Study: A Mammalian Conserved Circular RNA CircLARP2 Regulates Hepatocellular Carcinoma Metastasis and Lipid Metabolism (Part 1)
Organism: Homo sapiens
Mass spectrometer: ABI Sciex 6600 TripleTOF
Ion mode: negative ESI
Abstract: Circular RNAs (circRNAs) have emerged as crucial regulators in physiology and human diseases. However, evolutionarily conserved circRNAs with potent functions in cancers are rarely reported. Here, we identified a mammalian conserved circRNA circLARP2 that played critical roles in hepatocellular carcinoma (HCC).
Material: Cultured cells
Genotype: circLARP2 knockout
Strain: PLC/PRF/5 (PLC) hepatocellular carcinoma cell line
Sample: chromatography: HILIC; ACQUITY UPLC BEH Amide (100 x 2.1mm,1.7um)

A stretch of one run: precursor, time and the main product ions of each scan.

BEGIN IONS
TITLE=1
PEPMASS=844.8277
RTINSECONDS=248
59.0126 40
156.9893 999
157.9962 43
158.9868 129
164.0727 47
254.9716 411
256.9679 76
262.0427 287
352.9442 926
353.9401 45
354.9401 659
360.0356 46
450.9241 526
451.9183 32
452.9165 781
457.9964 46
490.8590 57
548.8795 50
548.8993 74
550.8862 170
588.8280 40
648.8701 32
END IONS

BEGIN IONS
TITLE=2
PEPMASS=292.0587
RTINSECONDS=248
43.0212 55
72.0119 110
89.0260 999
103.0527 55
103.0613 162
147.0462 308
164.0763 330
END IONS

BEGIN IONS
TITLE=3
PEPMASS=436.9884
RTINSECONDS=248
59.0126 33
129.0618 33
130.0662 54
141.0162 44
142.9752 33
241.0409 999
END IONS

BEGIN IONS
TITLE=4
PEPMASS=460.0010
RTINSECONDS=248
59.0137 57
147.0445 40
164.0709 999
165.0750 84
241.0409 54
262.0450 48
END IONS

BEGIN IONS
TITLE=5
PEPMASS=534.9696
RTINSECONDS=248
59.0158 30
141.0129 50
142.9769 70
147.0411 40
156.9858 87
164.0709 465
165.0750 40
241.0344 999
242.0389 40
262.0541 30
339.0091 222
END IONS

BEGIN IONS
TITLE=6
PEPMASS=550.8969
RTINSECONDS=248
59.0147 200
156.9910 999
158.9903 232
END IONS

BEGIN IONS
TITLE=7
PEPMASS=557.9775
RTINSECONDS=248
59.0158 71
156.9928 847
158.9886 160
164.0709 999
165.0750 37
262.0472 445
264.0436 145
END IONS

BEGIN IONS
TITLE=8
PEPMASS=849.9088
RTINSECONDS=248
156.9893 516
164.0691 101
254.9648 154
262.0518 783
352.9416 409
360.0250 244
392.8771 148
450.9211 171
458.0054 999
459.0043 48
555.9801 425
556.9811 36
653.9590 48
END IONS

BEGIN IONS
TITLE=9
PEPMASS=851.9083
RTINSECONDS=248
156.9910 427
158.9815 42
158.9886 56
164.0727 96
254.9626 86
256.9701 42
262.0472 999
263.0399 42
263.0536 42
264.0504 70
352.9416 281
354.9427 86
360.0250 262
362.0274 56
450.9033 42
452.9285 42
458.0054 626
459.0074 42
459.9923 166
490.8714 42
497.9355 56
555.9767 135
556.9944 56
557.9764 184
595.9072 70
693.9012 42
END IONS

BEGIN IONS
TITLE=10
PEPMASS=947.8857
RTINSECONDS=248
156.9963 325
164.0745 48
254.9626 80
261.2404 32
262.0472 732
263.0536 32
264.0527 32
352.9416 548
354.9401 80
360.0197 237
361.0388 32
362.0301 32
450.9152 277
452.9195 48
454.9223 32
455.9149 32
456.8784 32
457.9994 996
458.9983 64
459.9953 48
548.8960 64
553.9014 32
555.9669 999
556.9778 48
557.9963 48
653.9590 490
751.9155 48
751.9501 64
END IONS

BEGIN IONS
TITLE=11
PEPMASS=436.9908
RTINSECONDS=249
59.0147 62
116.0494 117
130.0677 74
141.0145 56
142.9751 62
156.9945 59
159.0966 42
203.0799 173
241.0364 999
END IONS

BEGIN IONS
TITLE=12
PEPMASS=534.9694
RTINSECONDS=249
59.0158 32
134.9442 32
141.0178 59
142.9768 51
156.9909 57
241.0364 999
242.0431 57
339.0167 129
END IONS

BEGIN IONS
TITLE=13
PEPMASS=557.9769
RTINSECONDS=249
59.0136 64
156.9927 162
158.9902 39
164.0708 999
165.0712 43
241.0342 54
262.0516 346
263.0511 48
264.0480 201
END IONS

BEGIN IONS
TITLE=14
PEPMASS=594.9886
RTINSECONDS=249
59.0125 37
156.9892 167
164.0708 351
203.0819 132
241.0364 999
242.0410 49
262.0471 83
264.0457 52
301.0609 191
339.0141 899
340.0135 30
END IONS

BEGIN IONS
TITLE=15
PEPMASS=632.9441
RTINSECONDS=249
134.9393 36
141.0195 55
142.9751 157
156.9892 362
157.9961 36
164.0672 36
203.0759 36
239.0075 36
241.0364 999
242.0410 36
254.9624 36
262.0357 36
301.0512 55
339.0167 983
340.0186 36
436.9826 36
END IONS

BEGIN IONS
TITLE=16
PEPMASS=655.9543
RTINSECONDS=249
59.0125 44
156.9909 444
158.9867 102
164.0726 540
241.0320 35
262.0471 999
263.0511 35
264.0480 196
339.0115 49
360.0301 64
END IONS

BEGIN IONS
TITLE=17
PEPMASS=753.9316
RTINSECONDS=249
156.9927 307
158.9938 97
164.0690 240
254.9669 56
262.0493 999
263.0489 62
264.0434 301
352.9413 56
354.9372 169
360.0168 132
361.0333 34
362.0164 56
392.8741 34
457.9931 161
460.0010 161
497.9320 34
595.9136 45
END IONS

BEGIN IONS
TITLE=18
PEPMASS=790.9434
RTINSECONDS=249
156.9945 205
164.0708 76
165.0712 30
241.0342 61
254.9647 30
262.0448 320
263.0489 30
264.0503 76
301.0585 84
339.0141 999
340.0212 30
352.9440 76
360.0168 61
360.0354 30
392.8796 46
399.0337 61
399.0477 30
436.9914 696
437.9907 46
457.9931 30
458.0141 30
459.9890 30
492.8531 30
494.8546 30
497.0201 30
497.9226 46
534.9612 182
535.9756 30
END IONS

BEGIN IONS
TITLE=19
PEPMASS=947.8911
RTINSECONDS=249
156.9945 478
164.0744 70
241.0299 70
254.9691 192
262.0471 444
301.0658 47
339.0218 126
352.9413 526
354.9504 47
360.0247 144
399.0280 70
436.9943 128
450.9238 327
452.9162 47
456.8901 47
457.9961 999
459.0070 47
534.9579 47
548.8792 93
553.8976 47
555.9797 991
556.9807 93
646.8704 47
653.8508 47
653.9658 404
654.9651 47
751.9150 70
751.9458 47
END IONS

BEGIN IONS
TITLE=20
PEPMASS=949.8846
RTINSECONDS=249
156.9892 282
158.9849 71
254.9691 142
256.9632 71
262.0539 414
264.0526 107
352.9440 265
354.9292 177
354.9451 296
360.0194 412
436.9943 71
450.9030 177
452.9162 189
457.9931 999
458.9980 107
459.0251 107
459.9920 472
548.8956 71
548.9153 71
550.8891 71
555.9731 542
557.9727 532
653.9622 205
655.9544 500
655.9940 71
693.8970 71
751.9188 107
753.9083 107
END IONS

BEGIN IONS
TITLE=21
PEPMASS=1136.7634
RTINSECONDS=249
156.9945 85
254.9647 42
262.0516 42
352.9440 228
360.0247 42
450.9179 533
457.9931 42
460.0100 70
548.8923 536
646.8633 999
744.8383 592
842.8234 369
843.8272 42
843.8517 42
940.7491 41
940.8052 83
940.8397 69
1038.7456 42
END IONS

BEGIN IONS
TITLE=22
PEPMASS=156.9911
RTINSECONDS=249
59.0190 999
END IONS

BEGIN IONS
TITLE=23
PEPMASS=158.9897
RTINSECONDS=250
59.0136 999
61.0198 53
END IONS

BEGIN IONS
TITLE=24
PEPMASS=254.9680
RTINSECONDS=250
59.0136 999
END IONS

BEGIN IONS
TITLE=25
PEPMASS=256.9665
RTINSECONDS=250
59.0147 999
END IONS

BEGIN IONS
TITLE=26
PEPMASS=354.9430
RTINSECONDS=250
59.0136 999
156.9892 65
158.9867 44
END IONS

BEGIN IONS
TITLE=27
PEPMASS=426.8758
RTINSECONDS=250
59.0147 916
130.0869 33
131.0953 33
132.9488 999
156.9874 499
157.9908 33
158.9885 186
END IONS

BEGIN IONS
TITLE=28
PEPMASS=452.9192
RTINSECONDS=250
59.0136 983
156.9909 999
158.9885 309
END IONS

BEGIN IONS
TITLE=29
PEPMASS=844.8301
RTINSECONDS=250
156.9909 750
158.9920 132
254.9691 211
256.9632 72
352.9440 999
353.9531 48
354.9398 490
450.9179 322
452.9162 359
490.8524 41
548.9088 39
550.8990 82
588.8310 32
END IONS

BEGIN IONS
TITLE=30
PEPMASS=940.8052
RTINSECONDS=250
156.9927 280
254.9647 203
352.9413 847
354.9425 58
450.9149 999
452.9192 31
548.8923 548
646.8633 175
END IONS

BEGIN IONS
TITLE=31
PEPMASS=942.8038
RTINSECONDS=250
59.0136 48
156.9909 356
158.9831 31
254.9647 160
256.9654 31
352.9440 896
353.9504 38
354.9398 422
450.9238 999
451.9210 68
452.9162 697
548.8890 454
550.8990 420
588.8378 45
646.8811 199
648.8661 243
686.8196 53
END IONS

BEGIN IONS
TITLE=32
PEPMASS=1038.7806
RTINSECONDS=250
156.9892 150
254.9669 88
352.9413 561
354.9425 40
450.9179 999
452.9073 82
548.8989 864
549.9100 30
550.8825 65
646.8633 763
647.9001 30
648.8625 30
744.8345 280
842.8275 62
940.8094 30
END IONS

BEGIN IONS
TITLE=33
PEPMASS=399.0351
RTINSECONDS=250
59.0126 36
72.0095 57
103.0527 154
116.0480 42
130.0646 31
147.0445 446
159.0931 32
164.0709 272
203.0800 619
241.0365 999
END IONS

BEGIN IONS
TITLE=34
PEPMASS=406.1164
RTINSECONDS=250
116.0525 77
130.0646 51
147.0428 102
159.0931 51
164.0745 421
203.0800 883
204.0905 51
241.0365 999
END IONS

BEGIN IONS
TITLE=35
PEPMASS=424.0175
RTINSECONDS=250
59.0158 76
130.0854 999
156.9875 35
228.0636 63
END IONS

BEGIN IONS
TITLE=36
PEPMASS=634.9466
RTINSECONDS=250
59.0126 66
130.0870 999
141.0112 33
142.9735 66
143.9699 33
156.9893 184
158.9903 66
228.0572 99
228.0721 66
241.0300 209
243.0324 33
339.0065 339
341.0171 279
352.9336 33
426.8759 33
605.3323 66
617.3391 33
END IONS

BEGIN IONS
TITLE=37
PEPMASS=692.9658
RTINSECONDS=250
156.9893 66
241.0387 176
301.0538 152
339.0117 999
399.0339 64
436.9975 205
END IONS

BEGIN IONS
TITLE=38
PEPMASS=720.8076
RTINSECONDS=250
59.0136 43
132.9440 833
156.9893 471
228.0572 57
229.0705 43
230.9266 256
241.0431 57
254.9693 71
301.0587 43
328.9025 999
339.0117 459
352.9362 71
352.9494 71
426.8788 343
END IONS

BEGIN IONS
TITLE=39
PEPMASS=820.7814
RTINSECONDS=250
132.9456 416
134.9426 144
156.9928 421
158.9921 57
230.9266 115
232.9231 57
254.9671 57
328.8948 999
329.9047 86
330.9008 466
339.0039 57
352.9389 144
354.9347 86
426.8701 481
428.8582 781
429.8743 86
450.9062 86
450.9241 57
452.9075 57
466.8010 57
466.8162 86
524.8535 115
525.8519 57
526.8416 352
526.8738 85
624.7802 57
624.8259 57
END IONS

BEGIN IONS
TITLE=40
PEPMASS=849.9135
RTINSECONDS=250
156.9910 399
164.0745 137
254.9648 199
262.0518 656
328.8948 34
330.8881 45
352.9468 369
360.0223 225
428.8611 34
450.9181 67
457.9994 999
555.9767 346
653.9410 34
653.9626 45
END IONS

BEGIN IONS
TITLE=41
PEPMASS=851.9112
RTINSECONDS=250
59.0158 35
156.9893 368
157.9962 35
158.9797 35
158.9921 53
164.0709 70
254.9715 121
256.9633 88
262.0449 999
263.0558 53
264.0481 126
264.0664 35
352.9415 184
354.9347 70
354.9559 130
360.0223 315
361.0308 53
362.0113 35
362.0247 53
426.8701 35
450.9151 53
452.9105 70
457.9903 459
458.9922 53
459.9892 427
555.9900 171
557.9764 181
558.9792 53
END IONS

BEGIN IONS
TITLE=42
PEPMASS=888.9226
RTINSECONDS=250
156.9875 111
164.0691 44
241.0256 44
241.0365 44
254.9603 44
262.0586 110
301.0660 66
328.8948 44
339.0168 545
352.9415 336
360.0330 89
362.0300 44
399.0311 66
436.9887 999
450.9092 89
457.9873 89
458.0144 66
459.9952 44
496.9921 44
497.0203 66
497.9480 44
534.9615 809
535.9857 66
555.9734 44
592.8240 44
594.9882 89
632.9481 308
692.8022 66
END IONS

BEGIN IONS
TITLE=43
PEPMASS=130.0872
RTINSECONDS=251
82.0654 999
END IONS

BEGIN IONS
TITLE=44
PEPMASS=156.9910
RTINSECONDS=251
59.0158 999
END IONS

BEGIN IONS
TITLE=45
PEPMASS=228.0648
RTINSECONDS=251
59.0136 199
130.0870 999
END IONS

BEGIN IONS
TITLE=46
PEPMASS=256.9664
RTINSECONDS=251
59.0136 999
61.0176 35
130.0870 60
END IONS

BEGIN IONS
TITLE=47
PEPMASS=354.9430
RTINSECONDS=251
59.0136 999
156.9910 59
158.9903 35
END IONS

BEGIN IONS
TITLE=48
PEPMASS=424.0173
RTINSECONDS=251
59.0147 135
130.0886 999
156.9893 71
228.0593 43
END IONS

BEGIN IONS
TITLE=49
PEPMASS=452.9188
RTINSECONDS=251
59.0136 824
130.0902 41
156.9893 999
158.9886 332
END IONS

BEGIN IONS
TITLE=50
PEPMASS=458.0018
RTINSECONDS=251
59.0158 85
147.0428 72
156.9928 164
158.9903 46
164.0727 999
262.0472 39
END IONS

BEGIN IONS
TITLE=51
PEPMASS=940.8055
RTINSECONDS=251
59.0147 31
156.9910 999
254.9648 118
352.9442 556
450.9211 654
548.8893 374
646.8708 141
END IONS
